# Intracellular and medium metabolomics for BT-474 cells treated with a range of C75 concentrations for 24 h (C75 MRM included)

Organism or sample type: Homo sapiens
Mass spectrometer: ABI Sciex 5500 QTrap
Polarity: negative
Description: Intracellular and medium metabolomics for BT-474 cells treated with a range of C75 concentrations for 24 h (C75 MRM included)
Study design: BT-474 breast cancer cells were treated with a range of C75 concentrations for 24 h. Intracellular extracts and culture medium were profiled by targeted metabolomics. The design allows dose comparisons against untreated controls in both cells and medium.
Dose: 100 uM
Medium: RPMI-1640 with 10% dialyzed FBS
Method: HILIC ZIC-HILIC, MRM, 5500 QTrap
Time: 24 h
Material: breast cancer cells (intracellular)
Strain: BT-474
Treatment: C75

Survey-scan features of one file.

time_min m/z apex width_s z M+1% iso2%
4.70 78.960 1.4e4 4 - - -
4.78 78.960 4.3e3 6 - - -
4.90 408.011 9.9e3 7 - - -
4.91 78.960 1.3e5 11 - - -
4.94 408.011 7.6e3 3 - - -
4.99 78.960 8.7e2 3 - - -
5.01 408.011 2.9e3 6 - - -
5.11 408.011 1.3e3 4 - - -
5.13 78.960 3.5e3 5 - - -
5.22 408.011 6.6e2 3 - - -
5.24 87.009 2.8e4 27 - - -
5.32 78.960 4.7e3 3 - - -
5.32 272.900 5.7e2 6 - - -
5.35 78.960 9.6e3 2 - - -
5.36 78.960 1.3e4 8 - - -
5.36 408.011 5.2e3 3 - - -
5.41 78.960 4.8e4 4 - - -
5.41 408.011 2.2e4 4 - - -
5.42 78.960 6.5e4 5 - - -
5.44 408.011 4.1e4 3 - - -
5.47 78.960 1.1e5 4 - - -
5.48 408.011 5.0e4 4 - - -
5.49 78.960 1.2e5 3 - - -
5.51 78.960 1.2e5 3 - - -
5.53 78.960 1.1e5 3 - - -
5.53 408.011 4.0e4 5 - - -
5.56 408.011 3.3e4 6 - - -
5.57 78.960 8.0e4 3 - - -
5.63 78.960 3.6e4 3 - - -
5.64 78.960 2.8e4 2 - - -
5.66 408.011 1.3e4 4 - - -
5.72 78.960 1.2e4 2 - - -
5.77 78.960 8.6e3 3 - - -
5.77 408.011 3.4e3 4 - - -
5.78 78.960 7.5e3 4 - - -
5.78 408.011 3.7e3 3 - - -
5.79 120.012 1.2e5 8 - - -
5.85 78.960 7.9e3 11 - - -
5.88 78.960 2.9e3 4 - - -
5.88 408.011 2.6e3 4 - - -
5.89 408.011 2.4e3 4 - - -
5.91 78.960 6.2e3 4 - - -
6.00 78.960 5.9e3 5 - - -
6.02 78.960 1.2e4 3 - - -
6.05 78.960 1.9e4 3 - - -
6.05 408.011 4.6e3 9 - - -
6.06 272.900 5.2e5 10 - - -
6.11 408.011 2.9e3 10 - - -
6.13 78.960 2.9e4 3 - - -
6.14 78.960 2.2e4 3 - - -
6.17 78.960 1.1e4 4 - - -
6.22 87.009 2.1e4 14 - - -
6.24 408.011 4.3e4 4 - - -
6.25 78.960 1.6e5 8 - - -
6.27 88.040 1.1e6 6 - - -
6.27 408.011 5.3e4 4 - - -
6.28 78.960 1.4e5 4 - - -
6.30 408.011 4.2e4 4 - - -
6.32 88.040 1.3e6 5 - - -
6.32 78.960 1.1e5 6 - - -
6.33 102.056 1.3e7 13 - - -
6.35 128.035 6.3e6 11 - - -
6.36 88.040 1.1e6 3 - - -
6.41 79.957 4.5e6 9 - - -
6.41 408.011 1.4e4 3 - - -
6.46 408.011 8.6e3 5 - - -
6.52 408.011 5.3e3 4 - - -
6.57 88.040 8.3e6 8 - - -
6.58 115.004 2.3e6 9 - - -
6.58 408.011 3.0e3 5 - - -
6.60 78.960 9.3e3 6 - - -
6.60 87.009 7.6e3 14 - - -
6.63 88.040 8.3e6 10 - - -
6.63 408.011 2.7e3 5 - - -
6.66 115.004 1.8e6 5 - - -
6.71 78.960 6.0e3 8 - - -
6.73 120.012 3.3e4 33 - - -
6.75 74.007 6.0e3 9 - - -
6.75 408.011 1.8e3 3 - - -
6.85 73.033 3.7e5 10 - - -
6.85 99.009 4.5e4 10 - - -
6.85 408.011 2.2e3 4 - - -
6.91 408.011 1.6e3 5 - - -
6.95 78.960 7.4e2 11 - - -
6.96 79.957 5.2e3 11 - - -
7.00 88.040 2.0e5 9 - - -
7.03 128.035 1.5e4 10 - - -
7.05 78.960 1.6e3 5 - - -
7.14 78.960 2.8e3 3 - - -
7.15 120.012 1.2e5 12 - - -
7.15 74.007 2.9e4 13 - - -
7.15 78.960 5.8e2 9 - - -
7.20 408.011 2.1e3 14 - - -
7.32 78.960 4.0e3 23 - - -
7.33 115.004 2.6e6 5 - - -
7.39 71.014 2.2e6 6 - - -
7.43 115.004 5.5e6 11 - - -
7.44 71.014 2.2e6 7 - - -
7.44 79.957 3.8e3 4 - - -
7.52 408.011 2.2e3 4 - - -
7.55 408.011 1.9e3 7 - - -
7.62 408.011 1.0e3 4 - - -
7.74 78.960 1.3e3 10 - - -
7.85 120.012 1.7e3 9 - - -
7.90 87.009 7.5e3 24 - - -
7.90 408.011 4.2e3 7 - - -
7.90 426.020 2.2e3 13 - - -
7.94 408.011 3.7e3 7 - - -
8.00 408.011 2.4e3 5 - - -
8.02 78.960 1.6e3 5 - - -
8.11 78.960 1.6e3 4 - - -
8.16 71.014 2.2e4 25 - - -
8.18 408.011 5.0e2 7 - - -
8.28 426.020 4.6e2 6 - - -
8.29 408.011 5.0e2 4 - - -
8.38 78.960 2.7e3 18 - - -
8.45 78.960 1.7e3 10 - - -
8.55 78.960 1.7e3 3 - - -
8.62 78.960 1.9e3 4 - - -
8.70 78.960 2.2e3 6 - - -
8.80 111.009 4.8e6 41 - - -
8.82 173.009 4.2e5 39 - - -
8.87 78.960 1.9e3 12 - - -
9.35 408.011 3.0e2 9 - - -
9.70 78.960 1.3e3 15 - - -
13.02 131.083 2.4e6 19 - - -
13.02 156.078 1.5e5 18 - - -
